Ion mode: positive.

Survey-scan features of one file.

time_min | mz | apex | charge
0.27 | 203.226 | 2.6e5 | 1
0.31 | 128.021 | 3.6e5 | -
0.31 | 242.002 | 2.2e5 | 1
0.31 | 110.009 | 1.7e5 | 1
0.31 | 123.042 | 1.0e5 | -
0.32 | 130.088 | 1.6e5 | 1
0.33 | 207.052 | 1.2e5 | -
0.33 | 191.079 | 1.0e5 | 1
0.33 | 343.029 | 1.0e5 | -
0.33 | 258.903 | 1.3e5 | -
0.33 | 274.877 | 1.0e5 | -
0.33 | 478.840 | 1.0e5 | -
0.34 | 235.059 | 9.9e4 | -
0.35 | 296.069 | 5.4e5 | 1
0.35 | 104.108 | 8.4e5 | 1
0.35 | 175.122 | 5.0e5 | 1
0.35 | 203.054 | 3.5e5 | 1
0.35 | 280.095 | 1.3e5 | -
0.35 | 222.031 | 1.2e5 | -
0.35 | 206.057 | 9.3e4 | -
0.36 | 184.074 | 9.2e5 | 1
0.36 | 258.113 | 5.9e5 | 1
0.36 | 162.115 | 5.8e5 | 1
0.36 | 130.051 | 1.1e5 | 1
0.37 | 98.985 | 1.3e5 | -
0.37 | 365.107 | 9.8e4 | 1
0.37 | 118.088 | 2.0e5 | 1
0.38 | 132.079 | 1.5e6 | 1
0.38 | 527.164 | 1.3e5 | 1
0.38 | 134.119 | 1.2e5 | 1
0.38 | 427.099 | 1.0e5 | 1
0.39 | 144.104 | 2.8e5 | 1
0.41 | 204.126 | 3.2e5 | 1
0.52 | 214.920 | 7.4e5 | -
0.52 | 84.961 | 7.1e5 | -
0.52 | 186.925 | 1.5e5 | -
0.56 | 204.125 | 2.8e5 | 1
0.57 | 123.056 | 6.9e5 | 1
0.60 | 137.047 | 2.4e6 | 1
0.60 | 159.030 | 1.7e5 | -
0.60 | 220.999 | 1.3e5 | 1
0.69 | 153.041 | 2.9e5 | 1
0.85 | 267.059 | 1.4e5 | -
0.87 | 136.076 | 1.5e5 | -
0.87 | 165.057 | 1.2e5 | 1
0.87 | 182.081 | 1.1e5 | 1
1.02 | 214.920 | 7.8e5 | -
1.02 | 84.961 | 7.4e5 | -
1.02 | 186.925 | 1.6e5 | -
1.06 | 307.084 | 1.4e5 | 2
1.27 | 268.103 | 1.2e5 | 1
1.49 | 291.070 | 3.0e5 | 1
1.49 | 559.150 | 1.9e5 | 1
1.50 | 137.047 | 4.3e5 | 1
1.50 | 307.045 | 9.4e4 | -
1.52 | 214.920 | 7.4e5 | -
1.52 | 84.961 | 7.0e5 | -
1.52 | 474.839 | 1.6e5 | -
1.74 | 143.998 | 1.7e5 | -
1.91 | 120.082 | 2.0e6 | 1
1.91 | 166.087 | 3.4e5 | 1
1.91 | 103.055 | 2.8e5 | 1
1.94 | 320.097 | 1.4e5 | 1
2.02 | 84.961 | 7.0e5 | -
2.02 | 186.925 | 1.4e5 | -
2.04 | 427.226 | 1.6e5 | 2
2.10 | 172.073 | 8.4e5 | 1
2.10 | 128.044 | 1.6e5 | -
2.11 | 217.104 | 5.0e5 | 1
2.14 | 426.245 | 1.2e5 | 1
2.23 | 365.213 | 2.0e5 | 2
2.30 | 261.130 | 1.1e5 | 1
2.34 | 188.071 | 1.0e6 | 1
2.34 | 146.060 | 1.4e5 | 1
2.52 | 84.961 | 7.1e5 | -
2.52 | 186.925 | 1.5e5 | -
2.54 | 510.585 | 4.0e5 | 3
2.56 | 349.184 | 9.9e4 | 1
2.62 | 316.212 | 1.2e5 | 1
2.62 | 652.805 | 1.1e5 | 2
2.67 | 388.253 | 1.1e5 | 1
2.67 | 393.208 | 1.1e5 | 1
2.69 | 543.616 | 1.4e5 | 3
2.75 | 432.282 | 1.7e5 | 1
2.75 | 437.235 | 1.2e5 | 1
2.82 | 578.306 | 1.0e5 | 3
2.84 | 476.306 | 2.0e5 | 1
2.84 | 481.261 | 1.1e5 | 1
2.87 | 469.750 | 1.0e5 | 1
2.87 | 469.501 | 9.5e4 | 2
2.88 | 393.203 | 2.2e5 | 2
2.88 | 393.452 | 1.9e5 | 1
2.88 | 523.933 | 1.3e5 | 3
2.89 | 520.803 | 1.4e5 | 2
2.91 | 520.332 | 2.0e5 | -
2.97 | 564.358 | 1.9e5 | 1
3.02 | 84.961 | 6.8e5 | -
3.03 | 125.987 | 1.2e5 | -
3.03 | 608.385 | 1.5e5 | 1
3.09 | 652.412 | 1.2e5 | 1
